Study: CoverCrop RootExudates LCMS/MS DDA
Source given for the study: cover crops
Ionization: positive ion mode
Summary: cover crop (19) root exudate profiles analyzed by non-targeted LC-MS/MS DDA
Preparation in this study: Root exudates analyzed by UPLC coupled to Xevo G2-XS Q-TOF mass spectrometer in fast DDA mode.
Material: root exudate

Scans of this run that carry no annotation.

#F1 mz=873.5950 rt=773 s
peak 133.095 I=55
peak 354.677 I=50
peak 371.238 I=45
peak 423.979 I=72
peak 538.808 I=68
peak 548.117 I=47
peak 567.350 I=47
peak 578.416 I=81
peak 599.895 I=50
peak 674.314 I=45
peak 813.484 I=59
peak 816.560 I=68
peak 858.792 I=79
peak 873.604 I=999

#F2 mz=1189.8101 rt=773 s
peak 140.068 I=571
peak 365.105 I=514
peak 502.036 I=571
peak 580.384 I=656
peak 683.345 I=656
peak 794.513 I=827
peak 808.428 I=571
peak 987.523 I=514
peak 1032.198 I=799
peak 1068.986 I=685
peak 1115.623 I=599
peak 1160.117 I=999
peak 1167.162 I=571
peak 1167.701 I=542

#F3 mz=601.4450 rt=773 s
peak 133.024 I=613
peak 180.101 I=491
peak 200.984 I=999
peak 292.027 I=771
peak 449.420 I=456
peak 483.288 I=578
peak 485.819 I=491
peak 499.140 I=981
peak 513.336 I=578
peak 519.266 I=597
peak 549.721 I=473
peak 555.427 I=648
peak 560.315 I=946
peak 561.431 I=859

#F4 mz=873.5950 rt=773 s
peak 147.108 I=56
peak 157.119 I=58
peak 277.160 I=58
peak 285.276 I=60
peak 400.196 I=62
peak 501.296 I=73
peak 598.395 I=70
peak 610.372 I=102
peak 775.895 I=251
peak 792.919 I=68
peak 831.551 I=60
peak 832.052 I=68
peak 839.264 I=93
peak 873.583 I=999

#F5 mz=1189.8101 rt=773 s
peak 198.132 I=531
peak 273.697 I=595
peak 429.195 I=531
peak 621.419 I=531
peak 670.598 I=638
peak 670.939 I=935
peak 831.197 I=829
peak 870.126 I=850
peak 944.587 I=638
peak 981.094 I=595
peak 1148.220 I=999
peak 1156.755 I=617
peak 1172.628 I=808
peak 1181.513 I=553

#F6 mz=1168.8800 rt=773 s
peak 177.112 I=527
peak 310.191 I=777
peak 519.268 I=666
peak 637.381 I=721
peak 806.395 I=583
peak 949.576 I=805
peak 993.550 I=555
peak 1001.575 I=972
peak 1040.264 I=583
peak 1075.974 I=721
peak 1085.712 I=583
peak 1104.649 I=777
peak 1108.772 I=833
peak 1152.582 I=999

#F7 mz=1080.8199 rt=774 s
peak 87.046 I=256
peak 159.140 I=207
peak 309.193 I=265
peak 486.279 I=306
peak 590.287 I=248
peak 633.428 I=223
peak 670.986 I=314
peak 672.383 I=223
peak 765.999 I=248
peak 1040.996 I=240
peak 1043.549 I=215
peak 1063.772 I=999
peak 1064.772 I=603
peak 1078.716 I=488

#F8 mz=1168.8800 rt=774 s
peak 90.066 I=284
peak 104.109 I=443
peak 117.102 I=261
peak 441.261 I=454
peak 602.253 I=999
peak 641.394 I=500
peak 723.487 I=772
peak 890.081 I=397
peak 899.567 I=386
peak 1002.362 I=250
peak 1102.742 I=272
peak 1129.165 I=386
peak 1150.699 I=329
peak 1152.821 I=670

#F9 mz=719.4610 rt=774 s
peak 100.113 I=27
peak 189.167 I=12
peak 209.085 I=17
peak 253.060 I=15
peak 292.205 I=13
peak 369.373 I=13
peak 402.827 I=21
peak 495.325 I=22
peak 533.385 I=15
peak 578.516 I=23
peak 633.610 I=20
peak 645.444 I=36
peak 711.888 I=14
peak 719.469 I=999

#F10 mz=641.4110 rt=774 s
peak 101.056 I=64
peak 131.110 I=34
peak 161.134 I=35
peak 193.121 I=41
peak 233.177 I=46
peak 281.217 I=42
peak 366.940 I=43
peak 392.358 I=43
peak 446.298 I=137
peak 521.164 I=39
peak 562.572 I=35
peak 585.513 I=39
peak 604.425 I=36
peak 641.407 I=999

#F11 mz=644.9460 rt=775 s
peak 177.118 I=172
peak 194.207 I=999
peak 221.137 I=185
peak 289.122 I=212
peak 308.130 I=291
peak 313.247 I=344
peak 371.260 I=225
peak 441.088 I=225
peak 547.351 I=179
peak 554.382 I=179
peak 577.364 I=185
peak 603.427 I=179
peak 630.309 I=199
peak 631.692 I=251

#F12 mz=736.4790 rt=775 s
peak 233.179 I=592
peak 309.215 I=666
peak 506.376 I=444
peak 520.297 I=370
peak 533.363 I=382
peak 542.497 I=370
peak 562.360 I=358
peak 575.895 I=358
peak 656.498 I=666
peak 673.526 I=358
peak 674.428 I=999
peak 680.281 I=395
peak 686.433 I=432
peak 692.361 I=419
